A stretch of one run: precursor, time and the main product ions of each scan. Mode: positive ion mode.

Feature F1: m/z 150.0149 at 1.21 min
Product m/z	relative abundance
90.974	15
110.011	15
110.959	6
111.011	6
122.099	5
134.098	17
135.104	100
136.110	26
137.005	13

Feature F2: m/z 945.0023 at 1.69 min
Product m/z	relative abundance
693.509	19
725.730	32
731.273	31
756.726	31
802.764	32
812.764	19
822.746	19
943.119	14
944.995	100

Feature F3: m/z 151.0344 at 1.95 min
Product m/z	relative abundance
100.958	15
105.007	17
105.060	16
107.071	14
107.977	19
120.080	24
134.093	24
134.940	20
135.102	100
136.106	17

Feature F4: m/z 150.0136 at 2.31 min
Product m/z	relative abundance
88.016	13
104.011	11
110.004	17
120.077	12
124.023	12
128.019	12
135.104	100
136.110	14
137.085	7
148.112	10

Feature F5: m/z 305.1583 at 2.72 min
Product m/z	relative abundance
132.881	10
144.017	11
153.958	12
186.944	14
196.910	10
198.093	9
226.910	13
244.912	10
267.955	10
305.160	100

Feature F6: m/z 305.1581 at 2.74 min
Product m/z	relative abundance
138.091	8
149.010	12
177.106	9
180.114	12
211.034	9
257.155	10
262.922	10
267.935	9
288.165	8
305.156	100

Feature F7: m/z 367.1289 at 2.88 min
Product m/z	relative abundance
145.018	27
189.040	60
207.054	38
233.072	100
251.082	74
277.098	77
278.097	32
321.128	22
347.167	23
348.942	22

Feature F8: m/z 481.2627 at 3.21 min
Product m/z	relative abundance
215.162	19
233.104	16
290.934	19
293.108	16
317.695	16
319.888	18
330.145	18
336.201	18
341.112	24
481.261	100

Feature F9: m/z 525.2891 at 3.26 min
Product m/z	relative abundance
153.099	10
172.081	12
203.096	10
298.021	8
329.921	9
375.377	10
401.420	8
425.143	10
454.191	8
525.289	100

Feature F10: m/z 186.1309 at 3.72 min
Product m/z	relative abundance
86.955	15
100.932	17
101.949	100
116.950	18
116.972	21
118.969	19
119.958	16
134.938	15
159.969	20
176.982	17

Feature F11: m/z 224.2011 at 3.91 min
Product m/z	relative abundance
98.094	4
101.950	13
138.132	4
166.018	4
181.179	5
196.170	5
210.185	7
215.195	18
222.181	5
224.201	100

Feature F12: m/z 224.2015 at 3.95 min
Product m/z	relative abundance
95.087	11
101.950	28
119.961	14
139.002	13
153.011	12
160.967	11
196.170	11
210.189	14
215.198	18
224.202	100

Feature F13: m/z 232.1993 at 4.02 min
Product m/z	relative abundance
100.994	10
138.125	16
154.143	10
163.027	16
194.184	17
195.178	19
196.171	10
208.202	28
209.194	100
223.193	18

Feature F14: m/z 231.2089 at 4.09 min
Product m/z	relative abundance
97.087	14
119.088	14
128.145	14
158.928	15
199.007	14
216.920	15
217.192	17
222.221	26
229.071	14
231.208	100

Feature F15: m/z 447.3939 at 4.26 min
Product m/z	relative abundance
179.005	9
198.920	9
210.191	9
229.973	10
239.221	9
317.068	9
331.220	11
331.851	9
389.229	9
447.394	100

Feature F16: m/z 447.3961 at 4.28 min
Product m/z	relative abundance
206.931	16
222.184	30
224.909	15
226.213	15
238.181	14
238.215	17
240.022	17
250.878	16
326.877	17
447.395	100

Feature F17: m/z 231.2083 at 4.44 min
Product m/z	relative abundance
99.989	11
104.961	11
158.928	10
186.003	13
201.121	11
210.187	17
217.222	12
224.200	18
225.199	11
231.208	100

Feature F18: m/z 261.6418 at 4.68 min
Product m/z	relative abundance
148.122	65
152.952	100
154.992	63
164.930	67
166.060	63
170.001	67
185.133	63
217.108	73
231.133	66
235.125	73

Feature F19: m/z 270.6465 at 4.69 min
Product m/z	relative abundance
105.068	100
113.986	63
145.100	95
159.119	45
175.145	55
190.094	47
235.126	45
243.748	77
244.136	63
253.135	91

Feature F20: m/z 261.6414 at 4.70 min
Product m/z	relative abundance
101.946	76
123.118	67
127.889	100
128.044	68
143.100	88
176.950	72
181.086	75
220.115	80
235.126	96
253.133	89

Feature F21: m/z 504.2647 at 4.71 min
Product m/z	relative abundance
176.947	18
197.119	17
293.128	17
321.213	16
366.180	18
414.711	17
427.481	18
502.339	17
502.457	25
504.259	100

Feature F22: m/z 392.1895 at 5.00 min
Product m/z	relative abundance
105.071	100
109.097	62
119.088	75
129.068	57
133.053	56
135.026	52
137.064	51
148.076	72
163.057	57
180.046	53

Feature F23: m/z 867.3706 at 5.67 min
Product m/z	relative abundance
158.968	17
226.951	37
330.251	14
453.166	100
454.169	40
455.164	28
474.267	12
486.946	12
756.069	12
765.808	12

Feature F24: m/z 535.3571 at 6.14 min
Product m/z	relative abundance
104.105	27
158.972	10
184.077	9
431.255	20
475.225	12
475.277	100
475.344	9
476.282	30
476.347	9
476.416	9

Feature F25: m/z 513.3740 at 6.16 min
Product m/z	relative abundance
104.106	100
124.997	10
166.085	10
181.026	11
184.073	25
185.076	25
186.081	10
299.153	12
422.284	9
513.375	13

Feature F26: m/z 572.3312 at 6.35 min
Product m/z	relative abundance
104.107	61
105.108	11
351.132	12
396.841	13
425.247	13
445.266	100
446.274	26
471.330	14
504.347	32
505.350	12

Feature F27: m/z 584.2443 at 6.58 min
Product m/z	relative abundance
92.974	12
93.068	12
104.107	100
135.121	11
181.957	11
184.072	29
184.103	12
241.170	12
459.292	12
584.241	30

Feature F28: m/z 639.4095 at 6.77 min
Product m/z	relative abundance
80.894	12
107.967	10
203.141	11
221.150	10
236.921	11
288.911	10
366.146	10
372.898	12
377.888	10
639.402	100

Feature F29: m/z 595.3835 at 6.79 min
Product m/z	relative abundance
101.060	13
105.118	13
109.101	16
173.072	12
224.140	13
301.138	19
302.123	14
367.880	17
485.821	12
595.382	100

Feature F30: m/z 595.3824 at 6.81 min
Product m/z	relative abundance
99.093	18
104.108	24
151.072	12
170.121	12
184.076	12
236.921	14
284.850	15
317.111	13
457.281	12
595.380	100

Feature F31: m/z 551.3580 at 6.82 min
Product m/z	relative abundance
184.072	95
185.111	15
303.190	14
337.253	17
369.344	14
415.170	14
466.253	16
482.315	17
513.310	16
551.354	100

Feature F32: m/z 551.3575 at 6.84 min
Product m/z	relative abundance
107.969	8
167.146	8
184.072	100
330.910	9
347.888	8
360.181	8
434.854	8
532.363	9
548.332	10
551.358	62

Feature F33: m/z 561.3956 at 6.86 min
Product m/z	relative abundance
175.091	13
223.962	14
280.120	12
288.919	16
303.367	12
324.909	12
342.901	12
344.813	12
428.964	12
561.391	100

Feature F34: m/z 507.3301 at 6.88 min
Product m/z	relative abundance
104.107	100
125.001	12
166.064	12
184.071	56
185.079	8
306.066	8
365.152	8
482.209	8
489.280	9
507.324	14

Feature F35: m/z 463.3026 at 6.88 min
Product m/z	relative abundance
128.951	18
193.077	24
264.175	17
337.181	18
374.206	25
413.261	20
420.168	18
428.852	18
461.238	20
463.299	100

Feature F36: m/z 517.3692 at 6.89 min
Product m/z	relative abundance
107.969	12
158.959	14
209.980	14
227.952	13
246.947	12
262.928	11
349.202	15
386.873	12
514.554	12
517.373	100

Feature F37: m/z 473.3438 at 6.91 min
Product m/z	relative abundance
119.081	22
163.143	14
194.934	16
236.920	17
292.893	16
357.879	15
374.660	18
389.162	17
401.213	15
473.345	100

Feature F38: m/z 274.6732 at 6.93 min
Product m/z	relative abundance
104.106	100
112.992	61
131.003	57
136.929	60
154.944	45
162.947	74
184.075	96
192.954	63
228.977	65
240.030	44

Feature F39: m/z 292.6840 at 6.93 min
Product m/z	relative abundance
104.107	100
112.992	83
136.931	53
184.075	89
192.956	79
210.969	100
228.978	76
236.984	94
240.030	60
258.042	50

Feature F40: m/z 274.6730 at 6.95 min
Product m/z	relative abundance
104.106	100
105.106	33
112.990	87
130.999	31
136.932	31
162.946	22
180.958	26
184.074	64
210.969	49
216.980	23

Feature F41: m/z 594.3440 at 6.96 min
Product m/z	relative abundance
104.107	100
262.919	13
473.303	17
489.261	21
497.783	15
532.370	14
535.271	13
536.254	14
548.340	13
594.339	18

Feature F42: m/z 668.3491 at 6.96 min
Product m/z	relative abundance
104.106	21
330.912	15
451.250	15
473.242	16
473.301	53
474.318	23
532.369	100
533.375	50
609.296	16
668.342	15

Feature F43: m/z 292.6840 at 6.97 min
Product m/z	relative abundance
104.104	46
121.020	30
130.027	33
137.094	30
150.032	31
184.073	100
192.958	48
238.154	37
240.023	43
259.156	32

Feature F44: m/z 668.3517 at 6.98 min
Product m/z	relative abundance
104.107	21
105.112	20
243.944	20
293.172	20
451.223	21
473.299	55
474.310	27
520.226	18
532.372	100
533.379	37

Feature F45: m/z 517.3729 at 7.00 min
Product m/z	relative abundance
129.107	6
174.951	7
179.181	7
184.073	6
272.961	8
457.308	10
458.302	7
459.287	13
463.262	6
517.367	100

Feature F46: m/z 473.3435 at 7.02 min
Product m/z	relative abundance
123.983	6
155.029	5
219.112	4
236.076	6
270.924	4
280.917	4
366.900	5
433.328	5
449.378	4
473.343	100

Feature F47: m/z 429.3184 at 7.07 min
Product m/z	relative abundance
109.066	12
158.964	11
270.894	6
294.326	11
301.208	11
304.922	8
311.297	11
312.293	10
427.337	6
429.316	100

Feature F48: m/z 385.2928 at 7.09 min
Product m/z	relative abundance
105.067	17
197.021	13
198.962	13
246.925	14
322.256	17
324.336	13
325.328	15
338.134	18
366.374	20
385.292	100

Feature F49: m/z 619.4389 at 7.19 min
Product m/z	relative abundance
200.947	15
290.156	15
330.895	18
337.126	15
350.895	18
353.003	16
511.099	17
512.292	15
557.312	15
619.438	100

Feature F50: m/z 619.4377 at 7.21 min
Product m/z	relative abundance
126.095	16
198.929	16
272.919	19
311.253	18
329.297	21
368.887	21
408.856	16
530.889	15
539.707	19
619.440	100

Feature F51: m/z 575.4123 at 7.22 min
Product m/z	relative abundance
220.925	11
262.913	11
263.200	12
301.902	12
331.195	11
389.862	16
416.286	12
439.160	11
547.596	15
575.413	100

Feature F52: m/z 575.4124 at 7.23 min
Product m/z	relative abundance
226.956	8
272.913	8
311.933	11
349.173	9
385.216	7
415.312	9
416.055	9
462.257	10
529.002	8
575.413	100

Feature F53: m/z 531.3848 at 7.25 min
Product m/z	relative abundance
105.108	10
248.909	13
262.915	10
347.134	10
371.125	10
397.182	13
400.800	11
473.299	24
474.298	27
531.384	100

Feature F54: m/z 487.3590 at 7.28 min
Product m/z	relative abundance
107.967	10
159.092	10
207.106	14
278.902	10
293.213	12
349.890	10
367.197	10
401.197	9
402.174	11
487.359	100

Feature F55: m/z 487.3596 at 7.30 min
Product m/z	relative abundance
107.963	8
200.943	6
205.112	7
226.950	6
231.145	6
282.908	8
358.230	8
365.228	7
401.317	8
487.357	100

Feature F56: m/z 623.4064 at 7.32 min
Product m/z	relative abundance
107.971	6
209.127	6
226.950	7
283.173	7
312.170	7
440.879	7
545.231	8
605.403	12
606.391	9
623.401	100

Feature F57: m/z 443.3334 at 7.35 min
Product m/z	relative abundance
220.943	6
233.177	8
295.197	9
299.187	7
331.105	10
360.399	7
367.175	7
401.142	6
401.178	7
443.331	100

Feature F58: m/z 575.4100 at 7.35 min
Product m/z	relative abundance
218.921	23
226.953	22
288.922	22
293.139	22
305.843	21
337.099	25
374.071	20
513.336	26
573.414	24
575.413	100

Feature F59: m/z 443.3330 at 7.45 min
Product m/z	relative abundance
109.024	11
168.939	10
220.934	12
236.930	13
311.252	11
324.267	13
359.241	11
375.170	13
441.357	11
443.334	100

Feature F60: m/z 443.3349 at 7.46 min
Product m/z	relative abundance
133.099	12
200.954	13
220.948	10
250.862	12
315.125	13
353.050	11
371.178	13
387.210	14
441.314	11
443.330	100

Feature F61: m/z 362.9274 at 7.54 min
Product m/z	relative abundance
152.085	10
158.962	10
159.977	11
226.952	10
251.046	100
252.054	17
266.959	10
268.101	11
302.065	13
317.742	12

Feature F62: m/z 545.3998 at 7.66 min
Product m/z	relative abundance
150.969	15
152.050	18
251.124	17
256.887	17
306.864	16
319.158	15
356.217	16
409.350	15
489.346	16
545.398	100

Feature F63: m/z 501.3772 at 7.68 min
Product m/z	relative abundance
158.960	24
226.947	11
236.925	13
316.899	10
359.275	11
363.205	13
364.196	18
426.824	14
486.345	11
501.372	100

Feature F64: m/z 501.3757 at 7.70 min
Product m/z	relative abundance
158.964	21
159.972	13
160.920	14
177.001	13
193.931	14
227.956	14
302.302	15
459.349	12
485.338	13
501.379	100

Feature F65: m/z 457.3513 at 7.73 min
Product m/z	relative abundance
158.971	13
178.957	11
203.124	11
272.919	10
331.212	19
405.270	10
413.302	11
455.240	11
455.342	11
457.350	100

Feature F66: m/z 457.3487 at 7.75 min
Product m/z	relative abundance
192.942	15
210.924	14
262.922	11
295.195	16
331.210	13
332.210	11
358.185	15
377.918	14
405.282	11
457.350	100

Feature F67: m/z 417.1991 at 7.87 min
Product m/z	relative abundance
189.083	12
239.036	16
284.148	13
327.212	13
347.160	14
347.234	15
349.210	100
350.214	39
415.283	13
415.337	14

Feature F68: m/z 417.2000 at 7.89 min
Product m/z	relative abundance
189.916	13
193.075	11
194.935	11
345.224	9
349.209	100
350.209	30
351.210	10
356.188	11
398.198	11
414.333	13

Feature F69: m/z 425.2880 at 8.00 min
Product m/z	relative abundance
109.099	12
125.122	11
127.114	10
167.098	9
189.015	11
206.923	10
218.848	11
220.933	19
409.279	14
425.287	100

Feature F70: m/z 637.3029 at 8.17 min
Product m/z	relative abundance
147.119	20
226.951	78
469.108	18
525.181	27
526.188	32
566.445	18
581.240	100
582.253	44
583.243	28
637.301	46

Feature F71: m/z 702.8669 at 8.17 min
Product m/z	relative abundance
158.964	6
226.952	28
362.930	19
363.228	7
430.912	7
561.238	8
658.983	7
659.285	100
660.289	58
661.298	9

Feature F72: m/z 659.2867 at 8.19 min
Product m/z	relative abundance
121.106	9
164.908	8
244.985	8
304.916	9
336.933	8
372.884	8
428.883	9
457.887	8
605.492	9
659.289	100

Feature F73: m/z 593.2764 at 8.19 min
Product m/z	relative abundance
200.950	15
216.918	12
257.016	15
324.885	13
366.147	15
437.253	12
496.852	12
530.460	12
534.256	12
593.278	100

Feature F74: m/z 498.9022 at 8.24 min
Product m/z	relative abundance
158.962	20
196.068	14
226.952	100
240.106	12
279.112	16
342.172	11
362.927	36
365.305	11
433.847	11
496.186	12

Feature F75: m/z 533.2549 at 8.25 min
Product m/z	relative abundance
262.916	12
262.925	10
473.301	13
489.260	11
505.266	14
506.254	9
515.245	54
516.246	40
517.257	13
533.255	100

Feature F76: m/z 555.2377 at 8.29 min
Product m/z	relative abundance
127.116	15
148.035	20
222.953	14
301.211	100
313.201	13
353.190	18
487.280	21
509.220	14
553.237	18
555.234	77

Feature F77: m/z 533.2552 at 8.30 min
Product m/z	relative abundance
132.989	15
173.109	16
503.251	16
505.251	23
513.232	31
514.231	21
515.245	70
516.247	39
531.233	21
533.255	100

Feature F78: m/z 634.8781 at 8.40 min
Product m/z	relative abundance
226.951	100
227.949	29
294.944	21
306.282	20
309.134	20
328.233	18
329.231	19
344.222	18
353.304	19
632.439	20

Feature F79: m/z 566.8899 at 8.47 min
Product m/z	relative abundance
104.104	25
149.095	15
158.966	27
175.149	11
205.125	15
226.951	100
232.952	14
277.143	15
301.221	12
449.280	12

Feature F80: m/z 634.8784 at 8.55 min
Product m/z	relative abundance
158.965	29
182.873	16
184.081	16
200.953	15
226.952	100
244.946	16
294.934	26
381.302	17
430.926	20
632.498	16

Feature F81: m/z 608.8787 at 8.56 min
Product m/z	relative abundance
200.953	100
243.945	10
269.204	12
336.924	13
351.281	13
360.884	16
378.907	14
575.380	11
605.902	15
606.417	10

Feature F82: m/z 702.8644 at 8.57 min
Product m/z	relative abundance
158.957	18
226.952	100
227.962	19
362.923	24
364.921	17
365.952	16
491.450	21
654.815	22
700.003	16
700.867	20

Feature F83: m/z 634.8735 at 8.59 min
Product m/z	relative abundance
90.976	13
104.102	13
117.070	13
158.963	22
226.952	100
227.958	12
276.204	13
311.255	13
362.937	13
430.916	19

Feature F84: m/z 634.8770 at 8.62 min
Product m/z	relative abundance
158.967	11
226.949	100
235.135	14
237.111	13
277.174	12
289.186	11
362.928	29
503.871	18
535.282	14
620.429	12

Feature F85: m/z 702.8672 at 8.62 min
Product m/z	relative abundance
158.961	24
212.065	17
226.951	100
294.939	16
340.253	21
362.924	16
407.232	15
518.377	15
530.339	18
608.888	14

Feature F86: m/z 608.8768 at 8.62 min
Product m/z	relative abundance
135.007	21
158.964	18
200.954	100
226.953	30
336.924	29
408.317	23
410.467	20
446.905	21
570.349	19
605.431	18

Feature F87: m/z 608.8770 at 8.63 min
Product m/z	relative abundance
200.952	100
226.962	19
249.189	19
268.940	19
279.106	15
310.926	43
335.127	19
336.923	25
406.832	15
590.396	17

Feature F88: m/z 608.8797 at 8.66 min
Product m/z	relative abundance
158.968	21
185.047	15
200.953	100
226.951	24
265.964	17
284.297	16
336.933	18
404.146	15
520.415	17
606.419	16

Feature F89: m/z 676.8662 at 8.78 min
Product m/z	relative abundance
200.952	100
226.950	21
228.042	16
244.927	12
270.979	13
331.104	13
336.924	54
404.911	14
492.887	14
671.072	12

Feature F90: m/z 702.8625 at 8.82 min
Product m/z	relative abundance
158.963	31
226.949	100
291.190	16
295.947	16
347.019	13
362.295	13
362.924	42
363.925	14
377.289	14
430.911	16

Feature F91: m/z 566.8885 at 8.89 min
Product m/z	relative abundance
158.963	55
222.142	12
225.104	12
226.952	100
250.141	11
347.156	12
367.314	13
429.265	13
505.234	11
532.253	11

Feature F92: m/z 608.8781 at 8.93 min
Product m/z	relative abundance
135.015	14
200.952	100
201.957	17
226.953	38
273.183	16
336.929	27
493.234	14
547.275	14
576.384	15
607.291	67

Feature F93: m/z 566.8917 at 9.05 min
Product m/z	relative abundance
145.098	12
158.964	52
160.887	14
197.131	14
217.105	12
224.150	13
226.952	100
293.183	14
564.627	16
565.371	14

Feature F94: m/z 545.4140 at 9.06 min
Product m/z	relative abundance
145.021	6
166.088	5
167.981	6
242.942	7
261.112	5
289.247	5
326.073	6
517.425	4
518.413	4
545.417	100

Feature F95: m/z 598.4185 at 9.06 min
Product m/z	relative abundance
176.995	38
195.004	13
200.951	21
216.922	13
237.152	16
475.400	16
537.350	33
537.449	14
555.377	100
556.380	41

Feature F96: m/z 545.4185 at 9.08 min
Product m/z	relative abundance
200.949	3
267.190	3
288.273	3
343.289	3
508.816	3
517.440	5
526.415	3
527.407	3
543.353	3
545.419	100

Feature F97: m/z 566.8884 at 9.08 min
Product m/z	relative abundance
158.964	19
160.970	10
169.105	12
226.952	100
227.955	14
294.937	12
363.213	13
464.185	13
499.317	10
505.334	12

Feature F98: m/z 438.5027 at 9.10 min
Product m/z	relative abundance
109.099	3
173.080	4
186.889	3
242.289	4
270.311	3
271.333	3
303.232	4
307.691	3
371.152	5
438.503	100

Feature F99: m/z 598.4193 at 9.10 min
Product m/z	relative abundance
145.999	13
158.969	13
176.994	19
226.951	27
308.882	13
521.349	15
555.381	100
556.381	46
557.396	25
598.422	18

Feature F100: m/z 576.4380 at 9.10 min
Product m/z	relative abundance
111.120	20
155.011	19
226.952	17
404.424	100
405.424	37
422.434	51
502.429	19
503.415	23
558.460	16
576.433	42

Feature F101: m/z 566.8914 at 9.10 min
Product m/z	relative abundance
107.084	7
110.103	10
119.084	6
133.099	7
158.963	14
208.138	8
226.951	100
227.961	9
338.259	7
387.273	7

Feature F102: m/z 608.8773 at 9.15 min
Product m/z	relative abundance
158.961	32
200.951	100
200.980	15
201.970	30
226.963	16
293.956	15
336.926	40
378.922	14
425.302	17
539.414	12

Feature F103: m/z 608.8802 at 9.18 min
Product m/z	relative abundance
104.108	13
137.057	10
158.965	18
200.952	100
226.950	30
270.331	12
270.977	13
275.116	11
336.925	11
339.053	11

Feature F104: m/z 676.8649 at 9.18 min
Product m/z	relative abundance
200.952	81
202.988	25
226.947	50
265.968	19
303.298	20
321.316	37
322.330	25
336.929	67
338.344	100
362.939	21

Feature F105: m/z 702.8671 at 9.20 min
Product m/z	relative abundance
158.964	21
175.917	8
226.953	100
227.961	9
294.936	10
361.323	14
362.329	8
362.929	18
430.920	8
511.278	9

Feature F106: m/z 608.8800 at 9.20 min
Product m/z	relative abundance
129.986	12
158.965	13
200.954	100
226.950	17
237.115	15
268.946	12
336.923	27
349.191	11
393.301	12
394.292	12

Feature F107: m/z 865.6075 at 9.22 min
Product m/z	relative abundance
226.953	20
310.919	10
393.296	100
394.310	20
413.300	13
494.575	9
495.302	100
496.307	29
497.312	10
514.313	10

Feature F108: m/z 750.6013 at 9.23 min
Product m/z	relative abundance
158.969	18
243.945	17
362.929	14
388.948	20
393.295	13
413.269	100
414.056	14
414.270	37
430.922	13
438.490	15

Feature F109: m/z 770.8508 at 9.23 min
Product m/z	relative abundance
184.079	15
226.955	100
294.943	23
310.930	15
362.933	87
363.933	22
430.916	72
431.924	20
447.892	18
634.905	15

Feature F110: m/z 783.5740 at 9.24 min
Product m/z	relative abundance
226.951	21
310.933	15
378.918	15
379.958	14
393.297	100
394.303	44
395.303	11
413.265	49
414.274	33
725.539	11

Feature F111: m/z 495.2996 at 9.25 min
Product m/z	relative abundance
90.978	20
158.964	99
205.971	16
226.951	42
272.891	18
290.909	18
295.119	19
315.091	18
493.332	20
495.299	100

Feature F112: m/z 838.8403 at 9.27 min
Product m/z	relative abundance
217.104	12
226.950	53
294.939	20
362.927	100
393.301	12
430.916	91
438.510	13
451.304	15
498.903	12
499.921	13

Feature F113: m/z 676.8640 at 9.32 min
Product m/z	relative abundance
200.953	29
226.951	36
336.927	100
393.296	11
404.916	40
405.903	11
472.898	33
602.877	10
610.352	18
616.538	11

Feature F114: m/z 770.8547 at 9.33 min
Product m/z	relative abundance
158.960	13
184.070	13
226.951	100
294.933	24
362.927	50
399.219	13
430.915	51
498.894	14
530.871	13
702.420	14

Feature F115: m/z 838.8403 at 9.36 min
Product m/z	relative abundance
198.074	17
226.951	56
294.935	52
362.929	100
363.927	30
430.915	60
431.911	20
432.921	18
498.908	23
778.497	19

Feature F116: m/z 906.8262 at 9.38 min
Product m/z	relative abundance
158.964	17
226.955	21
325.014	18
362.932	27
430.918	100
498.901	68
499.838	18
566.889	24
702.874	24
770.886	24

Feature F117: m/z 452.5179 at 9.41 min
Product m/z	relative abundance
105.028	9
165.168	12
200.949	7
218.132	11
228.259	10
242.278	9
259.128	8
263.193	9
409.226	7
452.520	100

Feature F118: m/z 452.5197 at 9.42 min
Product m/z	relative abundance
140.961	9
184.889	9
195.995	9
200.953	10
214.244	12
228.271	9
242.278	8
322.249	10
365.232	9
452.516	100

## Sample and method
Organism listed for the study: Scleractinia
Instrument: maXis
Preparation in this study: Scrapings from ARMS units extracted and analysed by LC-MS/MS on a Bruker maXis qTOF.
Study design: Scrapings from autonomous reef monitoring structures (ARMS) deployed around Papua New Guinea along a known pH gradient were profiled by LC-MS. The study aims to relate the metabolomes of the reef communities to the pH gradient.
Method: maXis qTOF LC-MS
Setting: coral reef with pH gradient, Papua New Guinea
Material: ARMS unit scrapings
Data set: Papua New Guinea pH gradient ARMS
Tags: marine, coral, ARMS
